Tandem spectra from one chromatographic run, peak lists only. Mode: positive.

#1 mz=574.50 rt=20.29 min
571.3377:54 570.4377:41 567.3363:32 563.3370:40 561.3997:32 559.4709:57 557.4483:32 556.4402:37 555.3574:32 553.4026:34 551.6287:43 551.3830:44 550.6292:100 550.3796:39 517.3812:47 403.1478:49 307.2622:34 133.0859:32

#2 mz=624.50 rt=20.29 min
621.3939:46 619.4899:38 619.4203:34 617.4528:37 616.1810:40 615.4421:61 613.2023:42 612.1873:53 611.1834:59 610.1817:100 609.4606:43 607.4053:41 605.3664:38 540.4427:25 355.0694:78 309.2805:28 307.2625:35 133.0853:28

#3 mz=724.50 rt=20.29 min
716.5032:16 715.9793:7 715.5346:7 715.4707:12 714.5112:12 713.4951:20 712.4808:15 711.4767:30 710.4543:9 709.4498:19 705.5662:20 704.5748:54 703.5739:100 702.5380:8 682.4484:7 628.4984:7 307.2624:13 184.0725:71

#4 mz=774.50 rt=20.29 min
769.5214:28 767.5001:24 760.5770:26 760.5094:45 760.0029:67 759.5013:93 758.5670:77 758.2168:26 757.5553:62 756.5593:71 755.4894:23 753.4828:39 752.4913:33 751.4857:28 750.9836:23 672.5336:21 307.2635:74 184.0729:100

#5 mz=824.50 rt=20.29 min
820.5377:17 819.5206:8 818.5205:10 817.5426:10 817.0308:11 813.9793:8 809.5775:9 808.5800:17 807.5725:56 806.5718:100 805.5390:10 805.0333:8 804.5312:29 804.0261:33 803.5178:40 795.0161:9 307.2625:21 184.0733:30

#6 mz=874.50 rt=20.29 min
871.0718:45 870.5558:47 870.0654:82 869.5648:100 868.9913:37 868.4969:63 867.4893:28 861.5749:30 861.0642:29 859.0175:34 858.5184:61 858.0220:38 857.5673:26 853.5775:36 851.5771:26 603.5304:27 577.5160:26 307.2624:29

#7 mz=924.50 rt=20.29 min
922.6651:60 915.0890:32 914.5952:57 914.0850:48 913.5734:75 912.4873:26 911.6013:38 909.5654:39 907.6876:53 907.5944:25 906.6764:100 906.5204:29 904.6639:29 904.5125:29 902.5314:54 902.0681:38 901.5207:46 627.5286:36

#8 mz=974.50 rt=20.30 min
971.1172:53 969.6269:82 969.5197:43 968.6716:48 968.1045:60 966.7004:76 964.6760:48 964.4943:81 962.5369:65 959.6268:62 958.5617:50 958.0479:50 957.5929:100 956.5935:52 953.1475:57 934.1287:49 694.3772:44 545.3093:52

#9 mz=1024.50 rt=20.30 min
1021.7880:43 1020.6305:35 1017.6249:39 1017.3486:31 1015.7772:49 1015.6049:32 1015.5333:59 1014.7422:35 1013.6096:51 1011.6726:36 1010.7101:57 1009.7415:31 1008.5959:37 1005.5311:41 1003.0706:43 1002.6550:35 1000.6152:100 562.3081:32

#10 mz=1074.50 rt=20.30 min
1071.6208:71 1070.7650:86 1069.1873:90 1068.6864:86 1068.5931:89 1067.6029:79 1065.5139:65 1063.5752:82 1063.0570:71 1062.2789:100 1061.5426:64 1059.5845:85 1056.5818:64 1054.5303:78 1052.8296:60 1051.6565:74 567.2910:57 503.3272:61

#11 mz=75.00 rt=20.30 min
73.0646:3 72.0815:4 72.0462:2 70.0657:4 69.0452:22 65.0381:5 61.0320:10 60.0798:3 60.0531:8 60.0435:4 59.0496:100 59.0001:6 58.0634:6 55.0553:3 53.0389:7 53.0023:17

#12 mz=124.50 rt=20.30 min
122.0947:19 121.0282:36 120.0803:16 118.0857:100 114.0904:17 109.0078:11 108.0794:18 91.0536:31 79.0541:20 77.0383:17 73.0659:45 72.0820:22 66.0418:11 65.0371:55 59.0720:21 59.0492:94 58.0642:69 57.0683:12

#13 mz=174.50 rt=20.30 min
171.1478:12 158.1533:100 158.0986:10 157.0959:16 156.0820:11 152.1435:9 149.0216:37 135.0998:19 135.0439:15 133.0651:11 121.0268:13 105.0701:10 102.0910:10 91.0536:9 89.0605:10 73.0629:15 59.0493:9 57.0703:10

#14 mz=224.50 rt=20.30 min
220.1804:31 219.1733:24 217.1036:19 207.1729:21 206.1620:20 205.1576:99 177.0511:13 159.0620:17 158.0241:12 149.0223:100 135.0859:14 133.0988:13 129.0631:15 123.0769:13 119.0832:13 117.0665:13 81.0681:13 57.0698:12

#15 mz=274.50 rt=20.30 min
270.2792:13 269.2496:2 263.2368:4 256.3003:6 245.2294:2 205.0845:7 201.0482:2 150.0272:13 149.0236:100 121.0278:4 95.0843:2 81.0702:3 69.0705:2 57.0696:5

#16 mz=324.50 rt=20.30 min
322.2442:28 321.2438:65 317.1198:40 314.2733:18 309.2342:28 304.3036:49 299.2596:27 283.2648:26 282.2523:19 281.2491:100 269.2506:19 263.2386:32 245.2291:29 197.9293:20 147.0814:26 111.1170:18 106.0857:25 95.0857:21

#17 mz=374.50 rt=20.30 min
367.3009:33 366.3046:47 363.3140:36 360.3641:22 358.2887:24 357.2812:80 355.2691:28 355.0791:29 349.2772:30 333.2804:58 331.2638:38 315.2718:32 297.2531:21 245.2161:21 195.1224:58 163.0767:21 149.0234:100 95.0851:21

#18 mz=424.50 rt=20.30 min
421.3309:63 415.2782:57 413.3382:69 411.3260:35 407.3352:46 401.3210:36 393.2942:50 391.3040:55 387.3201:36 385.3080:34 375.2863:66 359.3004:33 357.2770:100 345.2794:33 331.2603:44 239.1460:88 223.1635:39 133.0858:52

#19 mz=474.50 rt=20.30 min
468.3856:66 467.3650:38 466.3526:37 465.3588:81 463.3426:48 451.3572:34 449.3601:57 448.3508:28 447.3463:100 445.3292:30 445.1233:29 431.3521:57 429.3362:66 429.0945:31 413.3416:35 411.3245:40 341.0175:41 283.1751:50

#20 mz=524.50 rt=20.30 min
521.3241:41 519.3120:23 513.3499:25 512.4114:42 511.3904:40 510.3889:81 509.3774:32 508.3708:44 507.3629:57 506.3364:27 505.3246:62 504.3119:42 503.3117:100 501.2986:41 473.3610:31 327.2012:21 281.0496:37 184.0718:24

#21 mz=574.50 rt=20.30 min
571.3383:51 570.4376:27 567.3392:31 563.3387:27 562.3381:50 561.3774:40 559.4755:35 557.3760:31 556.4374:36 553.4088:46 551.6320:48 551.3764:65 550.6286:100 521.4210:41 517.3829:50 403.1447:48 307.2636:30 147.0799:28

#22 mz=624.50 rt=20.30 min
622.4136:34 621.3954:34 619.4836:38 617.4496:36 616.1749:42 615.4185:52 613.1843:43 612.1776:60 611.1829:35 610.1805:100 609.4651:32 607.3903:32 600.4669:27 540.4429:27 356.0693:27 355.0697:71 307.2590:32 133.0850:37

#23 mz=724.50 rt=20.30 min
717.5266:10 715.9789:10 715.4812:17 714.5126:16 713.5023:27 712.4869:16 711.4808:28 710.4493:10 709.4488:19 706.5371:7 705.5738:15 704.5811:52 703.5779:100 702.5439:7 652.4059:7 628.5082:8 307.2617:19 184.0733:75

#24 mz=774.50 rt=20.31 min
769.9726:26 769.5042:25 761.5327:34 760.5679:24 760.5072:39 760.0007:65 759.5056:86 758.5569:65 758.2187:29 757.5472:37 756.5547:100 754.5015:24 753.4886:35 751.4891:37 750.9846:31 307.2641:84 184.0731:100 133.0851:25

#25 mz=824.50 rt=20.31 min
820.5325:12 817.5349:9 814.5076:18 813.9805:9 812.5330:10 810.5381:15 808.5797:21 807.5753:61 806.5700:100 805.0288:13 804.5324:33 804.0228:25 803.5231:39 802.4695:10 795.0099:9 307.2625:26 184.0732:30 133.0848:9

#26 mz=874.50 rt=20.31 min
871.0808:46 870.5707:70 870.0667:100 869.5645:88 869.5121:35 868.9870:52 868.4890:36 866.5330:55 862.4805:40 861.0469:34 859.0342:60 858.5289:66 858.0374:59 857.5519:79 855.5449:63 603.5340:36 577.5139:43 307.2636:40

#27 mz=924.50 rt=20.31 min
922.5701:56 922.0161:46 914.5846:64 914.4956:46 913.5276:96 912.5024:75 909.5252:60 907.6602:54 906.6971:100 906.6367:47 905.6398:68 905.5031:49 904.6396:59 904.0125:57 903.5356:69 903.0512:87 902.5469:65 627.5212:45

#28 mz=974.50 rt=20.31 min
969.5647:65 968.6657:42 967.9333:42 966.6809:57 963.8531:35 963.5367:77 960.5734:40 960.1197:43 958.6245:92 958.0916:47 957.5864:100 956.9383:35 956.5583:53 955.1484:43 953.6260:48 953.2388:43 952.6603:60 694.3798:41

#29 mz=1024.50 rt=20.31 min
1022.6482:44 1020.6518:53 1020.5802:80 1020.2740:55 1019.5876:53 1013.1270:80 1011.6898:41 1010.7654:46 1009.5678:53 1008.8666:45 1005.6472:61 1004.6232:73 1003.5839:72 1002.5867:89 1001.6041:66 1001.4968:45 1000.6096:100 551.2133:52

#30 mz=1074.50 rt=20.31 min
1071.5751:62 1071.3843:53 1070.6768:65 1069.7400:50 1069.4088:47 1068.7255:100 1067.6194:86 1067.4219:53 1066.6708:62 1065.5017:50 1064.4987:59 1063.6787:53 1058.6550:50 1056.7076:58 1055.5669:53 1054.7413:91 1054.6337:50 1052.6443:47

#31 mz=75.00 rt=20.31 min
72.0788:4 70.0654:4 69.0446:15 68.0537:2 65.0408:3 61.0334:10 60.0838:5 60.0512:10 59.0490:100 58.0659:3 58.0312:3 56.0471:4 55.0541:5 53.0386:6 53.0026:18 52.0294:2 51.0232:4

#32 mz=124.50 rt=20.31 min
122.0935:19 121.0887:15 121.0281:26 119.0875:14 118.0848:100 109.0813:17 109.0091:16 108.0783:18 93.0573:13 91.0521:26 79.0539:21 73.0642:27 72.0800:29 70.0636:14 65.0376:53 59.0704:12 59.0478:59 58.0642:50

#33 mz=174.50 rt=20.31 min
168.0718:11 163.0395:14 159.1581:15 158.1546:100 158.0971:17 149.0229:49 135.1071:15 135.0445:16 133.0700:9 131.0760:9 121.0280:10 118.0732:9 102.0936:12 93.0620:10 79.0536:9 77.0398:9 73.0647:13 57.0688:15

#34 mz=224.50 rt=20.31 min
220.1813:26 219.1783:21 217.1089:24 207.1718:19 206.1665:14 205.1604:84 203.1513:13 187.1367:14 177.1294:18 159.0684:21 155.0751:15 149.0250:100 145.1027:20 135.1193:13 121.1021:16 107.0861:14 95.0851:12 93.0705:14

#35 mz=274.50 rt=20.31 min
271.2861:2 270.2784:11 263.2350:4 256.3011:8 245.2251:3 237.2238:2 205.0857:6 201.0475:2 150.0271:15 149.0236:100 121.0293:4 119.0857:2 83.0852:2 81.0710:3 69.0702:2 57.0703:4

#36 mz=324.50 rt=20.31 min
321.2360:100 317.1149:44 314.2657:24 309.2405:28 305.2416:27 304.2996:56 301.1404:26 299.2557:34 283.2542:29 281.2477:99 263.2358:68 245.2248:31 147.0788:45 111.1148:24 109.0984:27 95.0845:31 81.0681:26 69.0687:29

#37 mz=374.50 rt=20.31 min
366.2915:41 364.2757:24 363.3018:49 360.3643:30 358.2796:28 357.2788:95 353.2604:26 347.2909:30 341.2591:35 334.2815:25 333.2806:64 331.2616:37 291.2302:23 195.1227:60 163.0766:25 149.0233:100 133.0936:28 89.0589:23

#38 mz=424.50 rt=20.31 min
421.3341:59 419.3196:44 415.2864:97 414.3417:47 413.3378:55 407.3341:43 403.3204:41 393.2996:52 391.3105:59 389.3352:52 375.2886:100 373.2887:47 357.2784:97 333.2763:53 331.2596:47 315.2683:40 239.1492:87 133.0882:42

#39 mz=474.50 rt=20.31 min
469.3926:28 468.3850:49 467.3614:62 466.3506:39 465.3567:76 463.3344:43 461.3201:30 451.3607:30 449.3572:41 448.3427:31 447.3449:100 445.3311:30 431.3521:47 429.3355:76 413.3362:35 411.3219:48 341.0185:34 283.1742:55

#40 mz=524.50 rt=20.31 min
521.4120:21 521.3250:35 515.3698:22 513.3519:36 512.4116:35 511.3986:25 510.3922:68 509.3752:27 508.3723:42 507.3630:61 506.3389:33 505.3294:73 504.3139:37 503.3141:100 501.2997:38 473.3650:33 281.0503:43 184.0717:24

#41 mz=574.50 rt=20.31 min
571.3331:58 569.4276:37 569.3185:35 563.3393:35 562.3254:38 561.4849:35 560.4694:34 559.4688:56 557.3631:58 556.4406:46 553.4146:36 551.6333:61 551.3743:40 550.6252:100 517.3889:53 403.1443:47 307.2606:36 279.2303:34

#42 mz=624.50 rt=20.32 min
622.4021:27 621.3954:60 619.4752:27 619.4117:23 617.4500:42 616.4354:30 616.1754:29 615.4220:35 613.1871:49 612.1797:43 611.1859:70 610.1818:100 609.4592:34 605.3614:26 600.4615:34 355.0657:62 307.2643:25 133.0844:30

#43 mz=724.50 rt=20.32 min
715.9766:7 715.4860:13 714.5012:11 713.4982:16 712.4809:10 711.4772:34 710.4577:10 709.4572:19 707.4616:6 705.5722:18 704.5796:47 703.5757:100 702.5408:7 682.4617:9 652.4252:7 628.4894:7 307.2653:16 184.0738:76

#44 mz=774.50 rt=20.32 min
772.9863:32 772.5377:23 767.5603:26 766.5446:27 764.4979:26 760.5046:38 760.0039:70 759.5035:91 758.5514:80 758.2087:25 757.5608:55 756.5552:88 754.5111:29 753.4806:43 751.4882:32 750.9855:36 307.2633:79 184.0724:100

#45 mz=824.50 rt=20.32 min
821.5262:10 818.5071:8 817.5345:12 814.4972:11 811.5171:8 810.5507:10 808.5699:18 807.5742:56 806.5682:100 805.5536:14 805.0215:8 804.5391:25 804.0206:28 803.5204:39 802.4447:9 795.5182:8 307.2630:23 184.0730:35

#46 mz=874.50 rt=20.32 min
872.5703:33 872.0680:28 871.5453:27 871.0627:37 870.5719:88 870.0634:63 869.5652:100 868.4840:27 861.5422:50 859.5094:32 859.0462:29 858.5131:63 858.0052:27 857.5115:44 603.5336:44 578.5276:29 577.5214:27 307.2653:40

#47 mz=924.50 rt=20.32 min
922.6685:32 922.5373:41 915.4567:33 914.6036:41 913.5826:81 913.5012:49 913.0789:36 909.5459:47 907.2589:68 906.6666:100 905.5382:34 904.6638:84 903.5377:50 902.4974:42 901.5689:39 893.5248:33 628.5411:47 627.5316:50

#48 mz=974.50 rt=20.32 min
971.6696:54 970.6241:88 969.5745:74 968.6086:93 967.5161:58 960.4252:73 960.1458:71 958.6069:100 958.1516:92 957.5634:97 956.5911:56 956.1512:95 955.5349:68 954.8139:68 952.5927:73 922.1890:58 898.1822:57 562.3255:54

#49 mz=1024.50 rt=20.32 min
1022.6494:44 1021.6072:46 1021.3154:35 1019.4974:30 1018.5689:59 1015.5422:54 1014.6014:100 1014.1222:48 1013.1283:39 1011.5858:67 1010.6501:74 1008.5607:30 1008.0719:56 1004.7879:39 1002.6872:48 1002.5663:71 1001.6070:76 981.5034:38

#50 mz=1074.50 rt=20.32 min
1072.6674:56 1071.6226:56 1070.7362:46 1069.6288:86 1069.1934:61 1069.0918:50 1068.6260:56 1068.1064:66 1064.2841:53 1062.6093:43 1060.5695:60 1056.4956:70 1055.3070:65 1054.7346:50 1052.7533:53 1051.7058:60 1051.4902:100 711.4937:50

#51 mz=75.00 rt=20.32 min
73.0638:4 72.0783:4 69.0439:18 61.0282:9 60.0809:4 60.0467:9 59.0476:100 57.0315:2 56.0490:4 55.0525:4 53.0362:5 53.0011:17 52.0236:2

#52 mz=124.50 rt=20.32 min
122.0922:22 121.0250:18 120.0807:24 118.0839:100 114.0896:10 108.0774:18 106.0664:9 93.0456:14 91.0517:15 81.0680:14 77.0372:13 73.0624:33 72.0792:12 65.0365:44 59.0707:21 59.0477:60 58.0639:46 55.0527:9

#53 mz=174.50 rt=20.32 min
172.1004:13 170.1003:9 163.0407:16 159.1598:11 158.1555:100 158.0992:9 152.1434:9 149.0230:38 135.1063:19 135.0470:16 121.0276:9 107.0497:9 102.0921:13 91.0553:9 81.0717:10 73.0658:11 67.0535:10 57.0708:9

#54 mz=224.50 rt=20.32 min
220.1855:13 219.1762:15 217.1091:22 205.1606:48 159.0654:20 155.0749:14 149.0240:100 145.1047:12 133.1005:12 131.0853:14 121.0292:14 119.0837:10 117.0688:12 95.0843:13 93.0696:14 81.0702:10 77.0368:11 67.0532:13

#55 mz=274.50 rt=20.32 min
270.2788:8 269.2480:3 263.2366:4 256.2964:4 245.2267:3 219.2093:2 205.0849:6 201.0465:2 150.0263:11 149.0232:100 135.1166:2 133.1004:2 121.0281:4 107.0829:2 81.0680:2 57.0695:3

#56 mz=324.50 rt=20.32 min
321.2361:72 317.1112:35 309.2379:27 304.2921:42 301.1385:27 299.2551:26 281.2440:100 269.2462:30 263.2353:54 245.2249:35 219.2115:24 147.0787:37 133.0966:23 112.8941:29 106.0826:25 95.0844:22 81.0682:22 69.0688:22

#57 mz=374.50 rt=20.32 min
366.2974:23 365.2716:22 363.3047:37 361.2786:21 358.2831:41 357.2783:100 355.0750:40 347.2898:39 345.2766:25 341.2687:26 339.2694:24 333.2790:67 331.2614:36 315.2656:33 297.2551:21 195.1217:51 149.0211:99 133.0906:26

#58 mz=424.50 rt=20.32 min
421.3281:35 415.2823:53 413.3372:32 407.3307:33 403.2330:40 401.2794:48 393.3008:32 391.3006:45 375.2900:68 357.2773:73 347.2942:32 329.1592:54 259.1525:49 239.1499:74 185.0819:100 157.0142:36 139.0029:40 129.0188:76

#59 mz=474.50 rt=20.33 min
468.3881:45 467.3672:43 466.3551:45 465.3581:96 463.3400:40 461.3280:33 450.3597:40 449.3615:51 448.3509:38 447.3444:100 445.3308:39 445.1183:42 431.3475:49 429.3357:82 413.3394:45 411.3236:46 341.0168:42 283.1726:55

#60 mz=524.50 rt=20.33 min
522.3332:24 521.3242:25 515.3667:21 513.3572:28 512.4178:24 510.3929:58 509.3816:21 508.3762:37 507.3603:58 506.3356:30 505.3283:57 504.3150:34 503.3166:100 501.2969:31 473.3622:30 281.0498:38 223.1689:20 184.0726:21

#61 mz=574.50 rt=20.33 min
571.3486:36 567.2960:23 563.3317:25 561.4915:24 561.3152:35 559.4691:34 559.3961:22 557.3674:25 556.4440:24 553.4117:36 552.3906:21 551.6308:34 551.3741:30 550.6288:100 521.4186:30 517.3841:47 403.1448:37 307.2637:28

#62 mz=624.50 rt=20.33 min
622.4041:36 621.3983:83 617.4551:40 616.4278:27 616.1755:30 615.4337:76 613.1903:46 612.1758:43 611.1830:59 610.1832:100 609.4383:49 607.3744:28 603.4022:29 601.4746:28 600.4597:49 355.0682:67 309.2786:29 133.0850:30

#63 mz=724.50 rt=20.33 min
716.4858:13 715.9779:10 715.4790:20 714.5265:15 713.4863:23 712.4873:15 711.4781:28 710.4473:8 709.4457:19 707.4555:8 706.9623:7 706.5688:7 705.5771:20 704.5811:49 703.5728:100 652.4188:7 307.2626:16 184.0730:69

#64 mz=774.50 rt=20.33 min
772.9922:41 770.4805:43 769.5096:24 766.5392:25 761.2460:31 760.5082:74 759.9991:60 759.4991:83 759.2224:30 758.5632:45 758.2239:27 757.5580:45 756.5478:91 754.4941:25 751.4775:24 307.2604:64 184.0732:100 133.0842:25

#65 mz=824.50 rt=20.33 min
820.5189:14 818.5219:12 817.5249:10 814.5125:17 813.9909:11 812.5248:12 808.5743:17 807.5725:59 806.5681:100 805.5457:12 805.0326:9 804.5270:36 804.0261:30 803.5247:41 795.0034:10 307.2614:27 184.0715:30 133.0835:10

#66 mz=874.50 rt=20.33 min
871.5470:44 871.0745:39 870.5781:48 870.0668:68 869.5652:100 869.4827:40 868.5206:44 867.5074:40 866.5142:42 861.5366:58 861.0435:33 858.5158:44 858.0296:56 857.5539:37 852.8071:33 603.5306:48 599.4985:30 307.2609:41

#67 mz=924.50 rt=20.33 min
922.6216:37 921.9903:37 915.5795:45 914.5924:90 913.6000:54 913.0009:37 912.5241:72 908.6555:38 907.6517:37 906.6669:100 905.5158:42 904.8251:36 904.5624:52 903.5327:43 902.5575:68 902.0416:41 812.2886:46 627.5370:52

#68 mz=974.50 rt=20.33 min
972.5697:78 971.7333:85 970.6135:100 969.5666:60 968.6410:70 968.1500:68 967.6022:83 961.4311:60 961.0232:70 959.1271:65 958.6426:85 958.1758:55 958.0932:90 957.6048:94 955.5484:100 953.5777:94 952.6055:57 951.6051:77

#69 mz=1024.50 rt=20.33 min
1021.5745:62 1021.0131:48 1020.6080:36 1019.5914:47 1017.6389:36 1017.5517:34 1016.6933:31 1016.5923:47 1013.6844:31 1013.5786:57 1012.5361:54 1010.6643:43 1009.5843:100 1003.6153:62 1002.5607:55 1001.5630:60 1000.6744:60 711.4807:35

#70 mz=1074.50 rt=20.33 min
1072.1940:57 1070.6733:87 1069.6703:100 1069.2073:57 1068.6356:67 1066.5366:60 1065.5292:83 1064.6111:60 1062.7181:53 1060.6692:83 1058.4274:73 1056.2568:53 1055.6649:53 1052.6505:66 1052.4067:70 1051.6310:73 1051.3313:53 436.4150:55

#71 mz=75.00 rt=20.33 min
73.0629:2 72.0788:4 72.0428:4 70.0628:8 69.0429:19 65.0387:3 61.0308:13 60.0800:4 60.0473:7 59.0488:100 53.0374:5 53.0022:17 51.0211:7

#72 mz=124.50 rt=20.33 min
122.0952:17 121.0900:13 121.0290:27 120.0829:12 118.0854:100 115.0561:17 114.0919:12 108.0801:15 106.0654:17 102.0885:14 93.0592:15 77.0394:13 73.0636:28 72.0815:34 65.0388:44 59.0716:18 59.0488:73 58.0657:59

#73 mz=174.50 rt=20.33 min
171.1497:17 170.0981:13 163.1325:13 163.0412:14 162.1142:13 161.0930:12 158.1544:100 150.0259:12 149.0233:50 145.1033:12 143.0805:11 135.0448:15 121.0315:12 107.0799:12 102.0910:22 93.0655:13 91.0544:14 73.0654:16

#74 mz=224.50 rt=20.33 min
220.1751:20 219.1763:12 217.1033:24 207.1645:20 206.1610:20 205.1561:58 201.1477:13 177.1243:13 177.0531:17 171.1082:16 165.0635:14 159.0655:28 149.0221:100 145.1002:21 140.9983:13 121.0260:15 119.0848:13 117.0666:16

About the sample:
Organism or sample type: Homo sapiens
MS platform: TripleTOF 5600+
Study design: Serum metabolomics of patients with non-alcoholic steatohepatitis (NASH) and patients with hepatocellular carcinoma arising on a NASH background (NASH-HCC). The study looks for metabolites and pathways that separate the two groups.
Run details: method: SWATH positive mode; clinical group: NASH with hepatocellular carcinoma; material: serum
Study: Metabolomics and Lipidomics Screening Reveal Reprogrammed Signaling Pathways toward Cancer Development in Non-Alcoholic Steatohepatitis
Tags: NASH, HCC, Cancer, Metabolomics
